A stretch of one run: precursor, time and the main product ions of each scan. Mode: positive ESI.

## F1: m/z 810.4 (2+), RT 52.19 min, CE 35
minor (<10%)	680.9,787.8,793.6,1065.5,1066.6,1221.6
intermediate (10-50%)	666.2,722.6,737.6,788.7,1164.7,1165.6
dominant (>50%)	680.0,736.7

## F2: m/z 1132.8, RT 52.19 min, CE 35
minor (<10%)	592.5,665.3,1043.2,1043.8,1058.0,1094.7,1102.4
dominant (>50%)	1101.5

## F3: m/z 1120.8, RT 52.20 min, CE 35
minor (<10%)	879.6,892.3,988.7,1007.8,1010.8,1043.6,1045.8
intermediate (10-50%)	665.3,666.4,667.5,1044.6,1101.9
dominant (>50%)	1084.8,1102.6

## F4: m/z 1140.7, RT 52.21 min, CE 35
minor (<10%)	879.8,1010.7,1011.7,1054.6,1084.9,1111.8,1120.6,1124.8
intermediate (10-50%)	1083.7,1121.8,1122.7,1123.6
dominant (>50%)	1081.6,1082.7

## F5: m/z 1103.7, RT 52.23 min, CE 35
minor (<10%)	339.3,648.3,667.4
intermediate (10-50%)	485.3,486.3,607.3,647.3,666.3,892.5,1043.4,1044.5,1083.6,1084.6
dominant (>50%)	665.3

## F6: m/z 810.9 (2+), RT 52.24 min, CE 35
minor (<10%)	681.0,722.4,1221.6,1222.6
intermediate (10-50%)	666.0,723.2,737.6,787.9,788.5,1065.7,1164.5,1165.7
dominant (>50%)	680.1,736.6

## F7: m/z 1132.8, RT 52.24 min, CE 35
minor (<10%)	468.8,607.4,664.5,665.5,892.4,1043.4,1083.9,1087.5,1095.1,1102.7
dominant (>50%)	1101.4

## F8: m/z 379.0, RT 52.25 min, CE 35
intermediate (10-50%)	311.1,312.1
dominant (>50%)	310.0

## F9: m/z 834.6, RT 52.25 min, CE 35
intermediate (10-50%)	261.3,313.3,335.4,539.3,548.1,561.4,574.6,591.4,781.5,799.4,803.4,817.1,818.0
dominant (>50%)	573.5

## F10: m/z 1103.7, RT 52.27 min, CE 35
minor (<10%)	607.4,893.4
intermediate (10-50%)	485.5,486.4,647.3,648.3,666.3,667.4,892.4,1043.4,1044.5,1083.6,1084.7
dominant (>50%)	665.3

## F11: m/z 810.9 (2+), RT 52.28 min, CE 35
minor (<10%)	666.6,722.4,723.0,793.7,1221.7
intermediate (10-50%)	665.8,681.1,737.5,788.0,1065.4,1164.6,1165.7
dominant (>50%)	680.1,736.6

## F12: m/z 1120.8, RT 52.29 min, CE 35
minor (<10%)	647.2,810.8,860.5,892.6,893.6,1078.2,1093.8,1101.4
intermediate (10-50%)	570.4,665.4,666.4,1044.4,1084.6
dominant (>50%)	1102.5

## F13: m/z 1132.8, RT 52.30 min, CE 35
minor (<10%)	389.4,665.4,810.4,859.5,1043.7,1083.7,1102.5
dominant (>50%)	1101.4

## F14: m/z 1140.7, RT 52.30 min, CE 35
minor (<10%)	879.6,914.3,1010.6,1011.8,1053.7,1054.8,1084.8,1123.8,1124.8
intermediate (10-50%)	1083.7,1121.6,1122.7
dominant (>50%)	1081.7,1082.7

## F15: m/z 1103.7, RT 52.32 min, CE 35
minor (<10%)	607.4,1045.6,1085.6
intermediate (10-50%)	485.4,486.4,647.2,666.4,667.4,892.5,1043.5,1044.5,1083.7,1084.8
dominant (>50%)	665.4

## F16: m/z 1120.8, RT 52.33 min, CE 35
minor (<10%)	648.4,1023.8,1045.8,1094.7,1103.6
intermediate (10-50%)	665.4,666.5,892.4,893.5,1044.6,1084.4,1085.0,1101.6
dominant (>50%)	1102.5

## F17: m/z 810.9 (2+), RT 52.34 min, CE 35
intermediate (10-50%)	666.0,681.0,722.6,727.7,737.6,788.0,788.9,1065.5,1164.7,1165.5,1221.6
dominant (>50%)	680.0,736.4,737.0

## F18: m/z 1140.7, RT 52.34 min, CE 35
minor (<10%)	1010.6,1053.7,1054.8,1065.4,1080.8,1084.6,1111.7,1123.6,1124.8
intermediate (10-50%)	1083.7,1121.6,1122.6
dominant (>50%)	1081.6,1082.6

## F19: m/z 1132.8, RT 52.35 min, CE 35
minor (<10%)	665.3,892.4,1043.4,1076.7,1083.6,1102.3
dominant (>50%)	1101.4

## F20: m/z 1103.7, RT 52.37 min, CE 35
minor (<10%)	485.3,514.4,859.5
intermediate (10-50%)	486.3,607.3,647.3,648.3,666.3,892.4,1043.4,1044.5,1083.6,1084.6
dominant (>50%)	665.4

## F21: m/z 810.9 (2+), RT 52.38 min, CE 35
minor (<10%)	793.5,994.5,995.5,1065.6
intermediate (10-50%)	666.1,681.1,722.7,737.5,788.1,1164.7,1165.7,1221.6
dominant (>50%)	680.1,736.6

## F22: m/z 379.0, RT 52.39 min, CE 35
intermediate (10-50%)	311.1,312.0
dominant (>50%)	310.0

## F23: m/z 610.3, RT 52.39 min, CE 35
minor (<10%)	236.1,366.3,399.3,437.3,578.3
intermediate (10-50%)	195.1,365.3,368.3,398.3,436.2,449.2,577.3
dominant (>50%)	397.3,448.2

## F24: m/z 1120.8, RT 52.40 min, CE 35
minor (<10%)	647.4,667.4,860.5,1093.5
intermediate (10-50%)	570.8,665.6,666.4,893.4,1044.5,1084.4,1094.5,1101.7,1103.5
dominant (>50%)	1102.6

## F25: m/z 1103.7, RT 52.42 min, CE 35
minor (<10%)	339.3,632.3,893.4
intermediate (10-50%)	485.4,486.4,607.3,647.3,666.3,892.4,1043.5,1044.5,1083.7,1084.6
dominant (>50%)	665.3

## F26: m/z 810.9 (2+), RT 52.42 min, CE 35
minor (<10%)	723.1,793.7,1065.5,1221.6,1222.6
intermediate (10-50%)	666.2,722.4,737.6,788.2,1066.5,1164.6,1165.5
dominant (>50%)	680.1,736.6

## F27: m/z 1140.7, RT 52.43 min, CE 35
minor (<10%)	1010.6,1011.7,1037.5,1053.8,1054.9,1084.7,1111.6,1112.8,1123.6
intermediate (10-50%)	1083.7,1121.7,1122.7
dominant (>50%)	1081.6,1082.7

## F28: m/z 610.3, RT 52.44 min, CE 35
minor (<10%)	236.3,396.4,434.3,450.2,578.3
intermediate (10-50%)	195.1,365.2,368.3,398.3,436.2,449.3,577.3
dominant (>50%)	397.3,448.3

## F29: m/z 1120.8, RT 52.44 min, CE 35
minor (<10%)	647.4,648.6,784.5,879.8,892.4,1093.7
intermediate (10-50%)	665.3,666.5,893.3,1043.8,1044.6,1084.7,1101.5
dominant (>50%)	1102.6

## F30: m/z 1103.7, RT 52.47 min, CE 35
minor (<10%)	648.5,1045.5
intermediate (10-50%)	485.4,486.3,607.4,647.4,666.4,667.4,892.4,1043.5,1044.5,1083.6,1084.7
dominant (>50%)	665.3

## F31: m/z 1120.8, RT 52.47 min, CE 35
minor (<10%)	647.3,648.5,1045.4
intermediate (10-50%)	571.5,665.3,666.5,892.4,893.6,1015.6,1044.5,1084.6,1101.4,1104.0
dominant (>50%)	1102.5

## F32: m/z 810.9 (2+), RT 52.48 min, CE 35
minor (<10%)	722.6,727.8,789.0,994.6,1065.6,1165.7,1221.7
intermediate (10-50%)	666.1,681.0,788.1,793.3,1164.6
dominant (>50%)	680.1,736.7

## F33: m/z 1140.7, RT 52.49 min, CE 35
minor (<10%)	1010.6,1037.6,1053.8,1054.6,1084.6,1111.7,1112.6,1123.6,1124.7
intermediate (10-50%)	1082.7,1083.6,1121.7,1122.7
dominant (>50%)	1081.6

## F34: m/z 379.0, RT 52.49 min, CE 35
minor (<10%)	308.2
intermediate (10-50%)	311.0,312.0
dominant (>50%)	310.0

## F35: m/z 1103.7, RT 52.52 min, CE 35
minor (<10%)	648.2,667.4,893.5
intermediate (10-50%)	485.3,486.4,607.3,647.3,666.3,892.4,1043.5,1044.5,1083.6,1084.7
dominant (>50%)	665.4

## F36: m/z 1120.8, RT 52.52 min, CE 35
minor (<10%)	860.2,1013.8,1045.4,1093.8
intermediate (10-50%)	665.2,665.8,892.4,893.4,1084.6,1085.9
dominant (>50%)	666.5,1044.4,1101.8,1102.6

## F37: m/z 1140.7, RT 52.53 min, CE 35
minor (<10%)	879.7,1010.7,1011.5,1053.7,1054.6,1084.7,1112.5,1124.5
intermediate (10-50%)	1083.6,1121.8,1122.7,1123.7
dominant (>50%)	1081.6,1082.7

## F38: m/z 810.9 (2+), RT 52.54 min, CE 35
minor (<10%)	665.9,666.5,793.3,1066.7,1165.7,1221.7
intermediate (10-50%)	681.0,722.5,737.7,788.1,1065.6,1164.6
dominant (>50%)	680.1,736.7

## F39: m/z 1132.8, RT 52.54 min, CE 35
minor (<10%)	665.4,834.2,1043.5,1044.4,1076.4,1083.5,1102.3
dominant (>50%)	1101.4

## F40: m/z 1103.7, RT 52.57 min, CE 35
minor (<10%)	485.4,486.3,536.3,648.5,667.5
intermediate (10-50%)	607.4,647.4,666.4,892.4,1043.5,1044.6,1083.6,1084.6
dominant (>50%)	665.4

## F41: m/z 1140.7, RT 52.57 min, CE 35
minor (<10%)	879.5,964.4,1010.6,1053.6,1054.6,1084.6,1095.0,1111.9,1123.7
intermediate (10-50%)	1083.6,1121.6,1122.6
dominant (>50%)	1081.6,1082.6

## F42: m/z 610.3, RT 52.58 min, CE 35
minor (<10%)	236.3,366.5,368.2,396.6,450.4,578.4
intermediate (10-50%)	195.2,365.2,398.4,436.2,449.2,577.2
dominant (>50%)	397.3,448.3

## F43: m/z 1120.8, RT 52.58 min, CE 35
minor (<10%)	647.4,1010.7,1088.4
intermediate (10-50%)	570.5,665.4,893.2,1044.4,1045.5,1084.7,1093.7,1101.5,1103.3
dominant (>50%)	666.4,1102.4

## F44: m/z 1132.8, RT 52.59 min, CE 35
minor (<10%)	665.4,892.1,1083.6,1086.3,1087.7,1102.5,1112.8
dominant (>50%)	1101.5

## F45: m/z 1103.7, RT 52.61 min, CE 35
minor (<10%)	648.4,834.5
intermediate (10-50%)	485.4,486.3,607.3,647.4,666.4,667.4,892.4,1043.5,1044.5,1083.7,1084.7
dominant (>50%)	665.4

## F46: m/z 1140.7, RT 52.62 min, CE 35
minor (<10%)	879.6,927.6,1010.4,1011.6,1053.8,1054.6,1084.8,1111.7,1123.8
intermediate (10-50%)	1083.7,1121.7,1122.7
dominant (>50%)	1081.6,1082.6

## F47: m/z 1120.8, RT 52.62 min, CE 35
minor (<10%)	667.2,784.6,1010.7,1083.7,1094.8,1101.5
intermediate (10-50%)	665.4,666.4,893.0,1044.5,1084.8,1093.8,1103.6
dominant (>50%)	1102.5

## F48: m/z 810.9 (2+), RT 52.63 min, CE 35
minor (<10%)	794.1
intermediate (10-50%)	666.1,681.5,722.6,787.9,793.0,1065.5,1164.6,1165.5,1221.7
dominant (>50%)	679.8,680.6,736.4,737.2

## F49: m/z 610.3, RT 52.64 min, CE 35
minor (<10%)	236.3,366.3,368.3,399.4,578.4,591.3
intermediate (10-50%)	195.0,365.3,398.4,436.2,449.3,577.3
dominant (>50%)	397.2,448.2

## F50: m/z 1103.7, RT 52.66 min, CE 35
minor (<10%)	339.3,486.3,607.4,648.4,667.4
intermediate (10-50%)	485.4,647.3,666.3,892.4,1043.4,1044.5,1083.7,1084.7
dominant (>50%)	665.3

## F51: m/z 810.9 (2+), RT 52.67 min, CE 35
minor (<10%)	727.7,793.3,794.2,994.5,1065.6
intermediate (10-50%)	666.2,681.1,722.7,737.5,788.3,1164.6,1165.6
dominant (>50%)	680.2,736.6

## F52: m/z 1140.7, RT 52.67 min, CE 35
minor (<10%)	879.3,1010.6,1011.5,1053.6,1054.6,1084.6,1111.5,1124.9
intermediate (10-50%)	1083.6,1121.6,1122.7,1123.8
dominant (>50%)	1081.6,1082.7

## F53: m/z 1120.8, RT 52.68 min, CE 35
minor (<10%)	536.3,860.5,1007.4,1011.6,1085.8,1103.2
intermediate (10-50%)	665.2,879.2,893.5,1044.4,1084.6,1101.4
dominant (>50%)	666.4,1102.5

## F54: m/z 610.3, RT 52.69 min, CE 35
minor (<10%)	236.1,366.3,396.2,399.4,450.3
intermediate (10-50%)	195.1,365.3,368.3,398.3,436.2,449.3,577.3
dominant (>50%)	397.3,448.3

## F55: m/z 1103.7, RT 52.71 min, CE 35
minor (<10%)	486.3,667.3,893.4
intermediate (10-50%)	485.4,607.4,647.3,648.3,666.3,892.4,1043.5,1044.5,1083.6,1084.6
dominant (>50%)	665.4

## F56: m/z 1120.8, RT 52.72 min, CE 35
minor (<10%)	486.4,570.5,810.7,879.7,1085.7,1103.4
intermediate (10-50%)	665.4,893.6,1044.2,1045.3,1084.6,1101.7
dominant (>50%)	666.4,1102.5

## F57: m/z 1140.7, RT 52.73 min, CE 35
minor (<10%)	1010.6,1053.7,1054.7,1080.7,1084.7,1111.7,1112.7,1120.9
intermediate (10-50%)	1083.7,1121.7,1122.6,1123.7
dominant (>50%)	1081.7,1082.7

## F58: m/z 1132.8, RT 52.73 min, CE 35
minor (<10%)	438.3,665.5,746.6,769.6,882.9,1043.4,1065.1,1102.5
dominant (>50%)	1101.5

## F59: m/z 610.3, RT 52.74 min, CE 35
minor (<10%)	236.1,368.3,369.3,395.3,578.4,591.4
intermediate (10-50%)	195.1,365.2,398.2,436.1,449.3,577.3
dominant (>50%)	397.2,448.2

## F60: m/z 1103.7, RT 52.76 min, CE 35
minor (<10%)	632.3,648.4,1045.5
intermediate (10-50%)	485.5,486.4,607.3,647.4,666.4,892.4,1043.5,1044.4,1083.7,1084.6
dominant (>50%)	665.4

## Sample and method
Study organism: Solanum melongena
MS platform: LTQ-FT (Thermo Fisher Scientific)
Sample: organism: Solanum melongena; tissue: flesh of fruit; cultivar: Senryounigou
Project: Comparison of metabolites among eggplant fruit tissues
